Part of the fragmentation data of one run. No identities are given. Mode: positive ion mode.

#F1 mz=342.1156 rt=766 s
133.024	999
266.080	381
324.184	376
151.015	188
178.020	150
323.171	145
98.020	135
116.005	117
97.019	116
265.064	83
281.104	78
150.022	78
235.063	61
285.112	53
205.117	41
248.066	41
325.183	40
296.114	40
286.131	39
177.072	37
127.990	31
176.095	29

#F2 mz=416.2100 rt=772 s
119.065	999
120.050	604
296.090	274
295.089	153
126.985	84
278.101	68
133.012	56
277.080	49
398.229	40
280.119	35
91.124	35
134.026	33
127.992	28
248.132	26
247.087	23

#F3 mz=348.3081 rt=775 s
348.311	999
331.252	143
330.249	138
256.253	117
300.290	57
292.142	45
306.055	41
210.142	36
166.069	35
313.239	30
224.235	25
122.046	18
240.248	16
260.287	14
233.216	13
268.252	13
304.307	13
278.204	13
234.201	11
250.159	9
318.306	8
196.122	8

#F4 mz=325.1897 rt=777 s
269.062	999
134.992	813
307.172	317
173.043	117
281.116	37
306.297	34
283.125	33
308.267	30
293.135	30
279.187	29
289.164	29
297.137	28
191.052	27
107.015	23
265.136	22

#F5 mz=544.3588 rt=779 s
102.127	999
233.149	146
234.153	116
466.292	59
496.301	43
184.072	33
219.171	33
133.063	25

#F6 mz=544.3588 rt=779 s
526.286	999
527.315	937
514.330	863
496.308	467
471.366	174
403.238	125
535.553	98
509.349	89
508.255	70
484.301	60
501.334	43
285.097	41
498.369	41
513.274	40
488.225	35
184.048	34
528.234	30
305.190	29
536.356	29
483.287	29
345.215	28
495.321	25

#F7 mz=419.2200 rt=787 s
402.338	999
134.987	535
401.216	276
383.171	204
363.146	163
285.091	134
345.207	119
384.303	117
349.212	91
385.297	90
373.168	70
325.199	66
107.000	52
400.299	44
367.344	40
337.164	35
120.021	33
119.109	26
377.159	25
359.219	24
391.203	23
269.075	22

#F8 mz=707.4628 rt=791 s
690.446	999
647.412	918
183.992	136
689.481	72
691.108	48
648.028	28
677.212	26
184.960	21

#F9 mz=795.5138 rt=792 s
184.072	999
133.085	235
277.214	156
185.076	118
233.188	96
177.111	36
147.079	35
165.089	28
121.064	26
131.069	25

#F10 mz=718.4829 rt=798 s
184.016	999
577.543	586
701.475	305
700.532	139
683.416	54
184.922	36
658.602	34
478.399	29
709.724	24
672.372	22
533.445	20

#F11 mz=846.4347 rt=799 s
661.602	999
184.072	442
269.261	304
278.991	276
222.158	275
769.162	271
518.752	266
171.184	252
787.373	245
184.183	244
265.003	239
360.852	220
151.970	213
158.088	209
114.922	208

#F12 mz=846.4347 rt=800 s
661.626	999
828.470	147
829.422	131
811.518	90
660.649	87
786.736	46
659.775	44
564.311	35
543.335	28
827.457	22
790.462	21
783.323	20
639.706	20

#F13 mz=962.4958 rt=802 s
493.318	999
777.498	999
945.586	526
944.521	269
926.647	92
927.436	70
919.798	70
909.649	54
842.840	47
209.069	45
619.400	42
902.123	41
891.946	39
227.229	38
730.671	37
916.526	36
930.747	32
870.658	31
872.970	30
810.351	29
385.097	29
917.751	28

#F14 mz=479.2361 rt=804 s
479.242	999
461.216	375
462.226	129
405.151	120
423.176	76
433.286	74
443.216	58
419.257	55
212.954	46
447.260	36
409.187	33
470.118	30
379.106	29
470.883	28
381.190	25
462.988	25
444.381	22
449.306	21
435.284	18
441.295	18
434.257	18
283.163	17

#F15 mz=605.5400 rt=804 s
265.208	999
304.252	797
587.348	494
267.199	423
352.200	361
588.345	306
321.246	209
247.194	201
531.490	180
302.250	121
341.353	119
575.327	119
549.409	106
494.248	102
249.275	95
266.108	85
570.356	79
135.059	67
589.436	62
559.346	61
578.434	58
165.098	58

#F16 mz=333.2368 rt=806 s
315.222	999
233.149	479
263.148	414
287.211	215
277.140	159
305.220	153
303.268	144
297.213	134
314.272	96
291.148	91
249.147	88
235.153	81
316.229	79
126.999	71
177.139	50
251.154	49
151.151	47
273.212	46
259.141	44
191.243	40
221.140	36
217.145	35

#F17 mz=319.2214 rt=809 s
249.154	999
301.182	197
221.153	178
291.190	131
263.120	64
273.186	23
237.130	20

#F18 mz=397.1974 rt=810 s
119.034	999
379.216	190
263.097	175
247.078	76
132.987	60
277.076	54
361.194	47
341.156	38
351.215	33
199.081	29
380.264	27
327.209	21
201.092	20

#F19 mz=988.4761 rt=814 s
971.600	999
493.236	719
928.717	638
519.213	624
803.411	502
970.541	111
737.447	86
927.700	70
569.346	59
953.563	35
926.717	30
804.441	24
952.420	23
235.075	21
777.555	20

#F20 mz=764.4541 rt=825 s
729.438	999
271.039	444
747.492	314
156.964	199
704.487	131
728.798	109
623.503	106
385.166	91
499.157	62
579.563	46
687.338	44
746.461	41
229.069	35
403.242	28

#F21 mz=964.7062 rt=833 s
947.702	999
291.260	75
349.203	64
233.116	56
465.332	55
407.229	50
523.357	44
581.405	42
946.350	36
697.521	32
639.470	32

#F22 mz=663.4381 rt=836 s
646.466	999
603.454	698
607.445	225
633.324	111
645.487	77
551.431	38

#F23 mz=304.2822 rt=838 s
122.067	999
256.237	559
286.253	282

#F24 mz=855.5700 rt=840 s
795.589	999
838.566	843
837.599	772
794.674	369
793.697	51
796.266	34
839.278	32

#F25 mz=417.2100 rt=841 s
119.056	999
120.048	709
297.115	271
296.109	180
121.063	176
399.258	153
279.096	77
127.018	76
295.102	59
278.110	50
361.199	46
133.019	40
91.065	39
270.273	37
281.141	36
128.010	34
347.238	32
371.239	31
133.996	30
400.291	30
277.085	27
398.316	27

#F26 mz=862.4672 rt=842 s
827.460	999
677.576	159
845.570	68
844.597	63
775.635	54
726.521	27
826.615	24
828.506	21

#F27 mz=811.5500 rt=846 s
794.519	999
751.511	896
793.596	262
750.571	85
795.211	43
752.123	27
749.545	22

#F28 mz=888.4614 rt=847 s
493.239	999
777.417	698
703.399	428
737.276	307
871.467	108
419.205	106
569.306	85
870.792	34
282.920	26

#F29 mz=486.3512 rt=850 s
399.230	999
385.200	268
469.257	125
468.310	124
386.209	89
450.304	85
449.319	81
467.313	57
455.320	38
413.146	34
292.179	30
304.288	23
477.180	21

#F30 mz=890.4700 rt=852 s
779.421	999
494.258	724
705.408	547
495.282	542
873.570	478
739.464	348
493.254	325
872.554	218
778.447	200
855.490	176
704.404	134
738.550	132
571.408	91
420.296	80
570.369	70
777.514	64
419.324	52
737.173	42
803.690	42
421.242	42
703.370	40
780.199	37

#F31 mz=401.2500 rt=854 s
301.142	999
300.134	442
299.138	185
199.033	77
201.037	76
383.225	60
200.026	55
363.255	51
341.190	48
345.127	42

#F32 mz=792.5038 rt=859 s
749.512	999
607.565	215
651.536	185
183.990	55
748.891	42
606.580	39
705.440	32
605.565	30
775.470	22

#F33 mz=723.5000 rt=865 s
706.493	999
663.508	344
705.587	112
662.644	52
707.247	40

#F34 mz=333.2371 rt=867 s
263.138	999
315.219	588
233.095	214
303.239	147
277.158	138
314.264	120
287.175	70
305.219	58
297.204	52
249.225	51
275.251	43
316.224	42
274.210	36
270.293	34
251.206	32
247.156	32
221.182	29
151.083	29
259.202	28
291.083	27
207.140	27
273.209	25

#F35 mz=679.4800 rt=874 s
662.473	999
661.600	411
619.502	189
663.100	50
618.530	35

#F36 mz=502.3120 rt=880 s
485.367	999
361.262	254
493.804	235
484.336	182
415.213	60
467.294	55
446.307	40
466.080	35
431.347	29
471.740	26
456.322	22
359.304	20

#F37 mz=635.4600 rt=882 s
618.437	999
617.522	435
575.456	121
619.126	41
574.477	25

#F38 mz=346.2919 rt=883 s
87.049	999
314.201	981
313.209	456
260.263	437
328.155	266
329.201	53
290.122	53
233.066	31
315.285	25
234.160	20

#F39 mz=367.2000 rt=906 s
367.198	999
297.120	880
331.221	645
261.144	258
269.126	75
339.203	62
315.131	60
303.227	45
233.149	30

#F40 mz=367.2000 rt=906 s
297.112	999
331.216	697
349.263	235
348.303	112
339.199	58
350.252	52
311.153	45

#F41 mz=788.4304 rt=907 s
753.424	999
677.385	332
603.569	164
184.010	140
419.210	81
754.116	36
619.340	34
393.215	34
659.420	23
375.199	21

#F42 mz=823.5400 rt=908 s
763.548	999
806.569	614
807.551	208
291.180	103
235.074	82
335.233	44
279.112	37
681.414	26
247.135	21

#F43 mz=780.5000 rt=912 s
763.506	999
720.490	603
291.160	140
235.011	111
335.179	60
719.496	54
745.487	54
279.068	47
762.685	45
637.329	38
247.118	31
323.080	23
764.500	21

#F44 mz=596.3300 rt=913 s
184.028	999
579.359	24
561.340	21

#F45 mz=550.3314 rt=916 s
550.339	999
533.370	144
507.257	66
541.539	55
265.137	29
532.427	17
506.347	10

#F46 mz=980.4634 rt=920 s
493.305	999
777.385	943
795.451	545
511.213	340
227.055	164
737.370	103
963.501	103
962.710	100
945.504	30
953.287	25
936.231	24
962.037	24

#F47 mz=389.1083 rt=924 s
371.231	999
333.151	732
353.221	566
297.060	371
351.186	357
352.209	228
370.386	207
315.221	176
372.199	175
361.308	172
332.170	128
343.225	123
317.219	117
347.248	98
319.256	96
342.288	94
296.317	91
329.212	86
380.660	86
345.149	79
357.269	75
221.153	62

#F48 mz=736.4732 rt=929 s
719.488	999
676.489	269
291.187	215
235.062	146
335.210	109
593.333	62
279.071	61
247.155	47
323.109	42
191.037	37
720.145	35
367.128	30
718.599	28
675.517	27
317.294	26
299.133	24
255.099	21
411.165	21
175.013	20

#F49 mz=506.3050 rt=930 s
489.352	999
488.439	117
265.148	71
407.175	47
324.921	34
408.245	24

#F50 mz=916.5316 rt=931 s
899.526	999
282.996	486
291.136	468
335.171	238
327.034	168
773.429	107
247.219	106
238.960	102
317.177	95
299.094	85
371.006	76
279.112	64
194.924	63
459.242	63
415.124	58
343.142	58
255.151	56
898.579	55
289.172	52
235.015	49
273.131	45
547.313	41

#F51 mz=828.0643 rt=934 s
453.995	999
811.039	535
339.985	421
628.573	56
809.708	23

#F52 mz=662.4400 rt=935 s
617.470	999
551.373	442
291.224	190
491.329	185
645.447	179
335.240	139
550.376	138
618.481	79
205.059	64
573.458	39
529.414	38
644.509	35
247.194	35
177.067	33
317.249	32
421.236	32
265.251	28
235.114	27
420.331	26
249.099	24
279.106	23
299.174	23

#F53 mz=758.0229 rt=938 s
339.978	999
184.012	470
741.250	164
740.434	132
739.447	98
698.557	65
603.562	43
503.255	38
711.598	31
573.487	26
722.493	24

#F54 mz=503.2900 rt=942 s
486.317	999
362.241	865
485.355	837
361.260	252
486.982	48
484.368	40

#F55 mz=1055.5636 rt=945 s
554.310	999
502.305	641
413.264	426
361.279	254
555.235	24

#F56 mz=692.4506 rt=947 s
676.489	999
292.188	142
235.063	135
291.195	128
550.303	92
336.219	91
335.232	64
279.089	60
236.051	54
675.492	52
549.431	39
280.095	39
191.012	35
633.526	32
323.091	32
247.149	29
248.191	29
367.158	21

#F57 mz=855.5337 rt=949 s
704.517	999
764.546	610
528.382	506
616.463	411
484.370	369
572.406	332
296.162	267
748.551	243
838.540	229
440.323	219
340.201	215
721.455	210
471.351	210
720.511	210
660.471	195
515.321	193
384.230	192
707.430	183
676.519	158
472.302	157
735.492	151
428.262	148

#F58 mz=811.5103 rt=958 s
660.475	999
720.494	628
484.353	594
572.425	474
528.398	449
296.150	448
440.340	315
515.320	294
471.295	284
794.534	281
677.424	277
340.171	274
704.510	266
384.224	233
676.497	207
428.256	199
616.436	185
748.507	172
632.477	161
427.325	159
663.416	157
691.524	154

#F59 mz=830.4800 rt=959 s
813.507	999
812.483	797
291.192	639
285.049	451
335.211	348
283.014	312
292.180	206
687.422	174
247.144	159
329.067	136
284.050	132
336.209	125
299.153	114
327.066	99
317.191	97
235.070	96
241.091	88
686.370	88
238.959	80
196.975	78
255.079	74
194.964	67

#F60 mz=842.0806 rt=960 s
468.012	999
825.040	428
339.944	267
486.026	35
656.583	21

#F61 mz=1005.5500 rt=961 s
778.469	999
820.429	854
988.544	564
493.268	369
536.275	335
777.725	308
987.729	288
535.406	246
494.331	218
819.629	160
845.531	81
780.423	76
831.612	75
504.401	63
503.327	60
942.407	56
969.795	53
741.354	51
742.466	43
252.225	42
959.383	41
209.141	41

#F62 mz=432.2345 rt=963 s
361.268	999
362.271	509
98.983	323
317.242	288
151.071	264
279.190	254
235.165	218
318.246	169
315.226	118
331.221	114
280.197	92
291.193	85
274.239	63
261.147	63
361.822	61
187.077	57
336.820	53
118.991	47

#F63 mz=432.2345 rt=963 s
361.234	999
415.193	882
317.227	377
362.265	324
318.179	165
414.261	161
320.902	102
279.230	72
397.309	65
322.873	62
385.318	60
416.026	60
376.286	55
386.381	50
413.391	48
288.329	44
315.273	43
304.220	39
343.199	34
331.210	32
318.912	29
280.190	29

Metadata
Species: Homo sapiens
Instrument: LTQ Orbitrap Velos
Study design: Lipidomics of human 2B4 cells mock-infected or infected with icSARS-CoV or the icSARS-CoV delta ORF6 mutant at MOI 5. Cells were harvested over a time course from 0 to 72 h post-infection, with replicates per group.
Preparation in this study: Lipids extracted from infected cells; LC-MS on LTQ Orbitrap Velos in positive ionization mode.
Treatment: icSARS-CoV infection
Dose: MOI 5
Time: 24 h post-infection
Strain: 2B4
Material: cells
Method: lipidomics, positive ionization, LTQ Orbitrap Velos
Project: Lipidomics charactarization of SARS infected 2B4 cells positive ionization
Repository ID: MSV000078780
